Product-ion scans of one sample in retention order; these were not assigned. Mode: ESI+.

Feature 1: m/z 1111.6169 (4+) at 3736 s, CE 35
over 30%	1520.0199
10 to 30%	705.2917, 1013.7264, 1518.9441
up to 10%	648.7294, 649.5333, 706.0190, 1364.9113, 1365.5164, 1409.9248, 1576.7603

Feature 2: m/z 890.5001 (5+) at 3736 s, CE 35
over 30%	648.5220, 705.1287, 1012.8328, 1013.4976
10 to 30%	592.0327, 737.2541, 988.8289, 1050.9011
up to 10%	639.7382, 696.6071, 793.8188, 991.7446, 1045.4958, 1364.9794

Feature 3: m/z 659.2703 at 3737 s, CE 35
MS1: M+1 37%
over 30%	627.3249
10 to 30%	536.3233
up to 10%	504.2706, 609.4153, 641.5541

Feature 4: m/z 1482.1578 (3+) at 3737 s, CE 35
over 30%	1296.7290, 1344.8561, 1408.8713, 1409.8933, 1444.1013
10 to 30%	1295.9807, 1345.9060, 1364.3882, 1455.9209, 1456.8685, 1718.0726, 1719.0237
up to 10%	1410.8521, 1813.1967

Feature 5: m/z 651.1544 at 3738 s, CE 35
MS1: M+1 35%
over 30%	271.1396, 519.1317
up to 10%	433.1950, 565.1909

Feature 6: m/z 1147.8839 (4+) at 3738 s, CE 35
over 30%	877.2039, 926.2948, 962.2805, 1334.7758, 1335.5031, 1370.2921, 1419.8053, 1420.6324, 1470.0743
10 to 30%	827.6697, 876.4651, 961.4897, 1370.9197, 1526.0233

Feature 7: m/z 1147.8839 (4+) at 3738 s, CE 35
over 30%	519.7872, 617.1575, 812.9004, 853.4500, 860.7112, 929.4331, 1060.6709, 1092.2855, 1437.4305
10 to 30%	858.9312, 991.9331, 1059.9973, 1103.3929, 1129.5757

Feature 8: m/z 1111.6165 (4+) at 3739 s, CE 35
over 30%	1520.0275
10 to 30%	648.7367, 705.3195, 1013.4258, 1518.9161
up to 10%	649.6305, 706.1716, 1014.0698, 1364.9587, 1365.6202

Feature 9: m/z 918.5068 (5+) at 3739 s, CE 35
over 30%	686.5696, 761.6840, 818.0452, 827.1807, 856.6609, 867.5954, 876.8080, 890.2839, 938.2739, 961.8873, 994.9426, 1137.4829, 1334.5009, 1335.2494

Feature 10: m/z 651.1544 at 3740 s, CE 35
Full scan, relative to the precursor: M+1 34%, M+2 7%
over 30%	271.1318, 519.1343
up to 10%	433.1349, 565.1811

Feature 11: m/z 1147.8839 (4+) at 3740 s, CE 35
over 30%	962.2094, 1335.1075, 1420.1776
10 to 30%	827.2263, 877.1698, 926.8669, 961.5455, 1334.2341, 1336.0154, 1370.2302, 1371.0182, 1421.1804, 1470.0927, 1526.2988

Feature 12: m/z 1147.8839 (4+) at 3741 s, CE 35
over 30%	617.6011, 945.0951, 1000.7134, 1036.0100, 1059.5692, 1061.6783, 1104.1440, 1130.2542
10 to 30%	870.9189, 957.1775, 1027.7300, 1111.7654, 1129.1171, 1589.2915

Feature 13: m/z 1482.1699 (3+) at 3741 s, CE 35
over 30%	1296.6776, 1344.8535, 1408.8577, 1409.9154, 1443.9645, 1718.0562
10 to 30%	1293.7517, 1295.7180, 1345.9021, 1364.0785, 1455.8364, 1518.6047, 1585.9392, 1719.1051

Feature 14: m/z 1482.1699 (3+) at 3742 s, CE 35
over 30%	1295.6890, 1296.6464, 1344.8860, 1345.8379, 1408.9133, 1409.9775, 1444.0731, 1718.0100, 1719.1018
10 to 30%	1438.0035, 1455.9319, 1456.9003, 1585.8668, 1586.9148

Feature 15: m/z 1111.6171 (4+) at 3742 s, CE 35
over 30%	612.8690, 809.1694, 914.4474, 947.1525, 1016.9944, 1093.0837, 1284.8208, 1518.6064
10 to 30%	547.4902, 790.7819, 833.0623, 1012.6572, 1093.6956, 1109.8114

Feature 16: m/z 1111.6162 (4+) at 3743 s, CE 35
over 30%	705.1934, 1518.9053, 1519.5757
10 to 30%	648.2827, 1012.9204, 1364.5038
up to 10%	591.8103, 649.0410, 696.8892, 1013.6108, 1188.1172, 1363.7366, 1408.8379, 1409.8585

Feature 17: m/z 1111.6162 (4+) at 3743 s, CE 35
over 30%	736.0828, 934.2885, 947.1901, 1075.3922, 1093.3522, 1121.3643, 1516.7725
10 to 30%	634.5390, 722.2339, 885.4685, 979.9526, 1065.2927, 1130.5852, 1518.5576

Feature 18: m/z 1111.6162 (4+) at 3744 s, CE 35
over 30%	705.0999, 1518.8524, 1519.5664
10 to 30%	648.6402, 705.9488, 1013.0990, 1364.2533, 1364.8622
up to 10%	696.6536, 860.0870, 1409.1814, 1410.0359, 1487.2841, 1576.1064

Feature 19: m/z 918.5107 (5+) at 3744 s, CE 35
over 30%	622.5483, 686.6756, 761.7120, 770.5070, 827.1409, 867.6544, 876.7488, 890.3517, 953.0311, 961.7766, 1044.3481, 1137.4359, 1334.6393
10 to 30%	1035.9391

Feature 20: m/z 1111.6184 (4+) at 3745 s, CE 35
over 30%	458.9935, 620.3872, 756.8790, 809.6978, 935.8513, 981.9297, 998.8082, 1006.1365, 1023.7749, 1057.7579, 1089.5735, 1093.9742, 1518.3209, 1519.4821

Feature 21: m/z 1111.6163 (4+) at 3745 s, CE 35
over 30%	1518.7902, 1519.5695
10 to 30%	648.6383, 705.1689, 859.8175, 1364.9469
up to 10%	613.0577, 696.3572, 707.0249, 1013.0210, 1013.6442, 1364.2461, 1409.0718

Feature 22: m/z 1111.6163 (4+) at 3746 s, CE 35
over 30%	575.5764, 639.5256, 689.0381, 800.5322, 807.6156, 882.0725, 946.9965, 1079.9634, 1093.3608
10 to 30%	908.4047, 993.6271, 1083.5820, 1085.6196

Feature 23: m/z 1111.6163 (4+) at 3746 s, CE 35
over 30%	1518.7900, 1519.5195
10 to 30%	704.9004, 705.5941, 1013.3073, 1364.4994
up to 10%	648.3506, 649.0693, 696.2148, 1365.4801, 1408.9088, 1414.3947, 1575.4060, 1576.2003

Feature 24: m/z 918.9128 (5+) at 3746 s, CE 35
over 30%	686.6625, 735.1960, 743.3276, 817.9703, 827.2621, 856.6838, 876.3311, 961.5403, 979.9973, 994.5845, 1137.3070, 1194.4384, 1334.3401, 1335.1495

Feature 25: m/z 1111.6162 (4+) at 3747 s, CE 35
over 30%	1518.8379, 1519.8567
10 to 30%	705.2156, 1013.3635
up to 10%	591.9258, 648.6310, 706.0466, 1050.8047, 1364.2406, 1365.2950, 1408.8481, 1409.9117

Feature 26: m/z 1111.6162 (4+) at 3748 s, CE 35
over 30%	639.6378, 939.3384, 1076.7109, 1092.9564, 1096.6274
10 to 30%	802.6631, 996.4459, 1067.8943, 1129.2771

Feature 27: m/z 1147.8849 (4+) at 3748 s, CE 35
over 30%	876.7356, 926.3492, 961.8340, 1334.7601, 1335.5552, 1370.6788, 1419.8147, 1420.6990
10 to 30%	771.1467, 827.7034, 962.7228, 1371.4972, 1469.8395, 1526.3219

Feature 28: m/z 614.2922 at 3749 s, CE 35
over 30%	569.4904, 595.4687, 596.5692, 597.3876
10 to 30%	401.3270, 413.3971, 441.2465, 449.9674, 465.5301, 524.0825, 562.6064, 563.3710, 570.4645, 577.3549

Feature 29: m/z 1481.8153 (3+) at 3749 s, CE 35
over 30%	1296.6265, 1344.8274, 1345.8545, 1408.8926, 1443.9536, 1718.0526
10 to 30%	1295.7271, 1363.8545, 1409.9270, 1438.0775, 1455.8663, 1586.0897, 1618.9296, 1719.1215

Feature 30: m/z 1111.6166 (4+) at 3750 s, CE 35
over 30%	705.1482, 1519.2975, 1519.9664, 1520.5687
10 to 30%	649.1622, 1013.6313, 1365.0651, 1518.4590
up to 10%	648.3422, 706.1388, 1012.9384, 1364.2040, 1408.9550, 1575.6829

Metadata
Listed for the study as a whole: Petroselinum crispum, blank sample
Acquired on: LTQ-FT (Thermo Fisher Scientific)
Run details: treatment: cultivation shelf grown; cultivar: Paramount; tissue: shoot
Dataset: LC-MS analysis of parsley
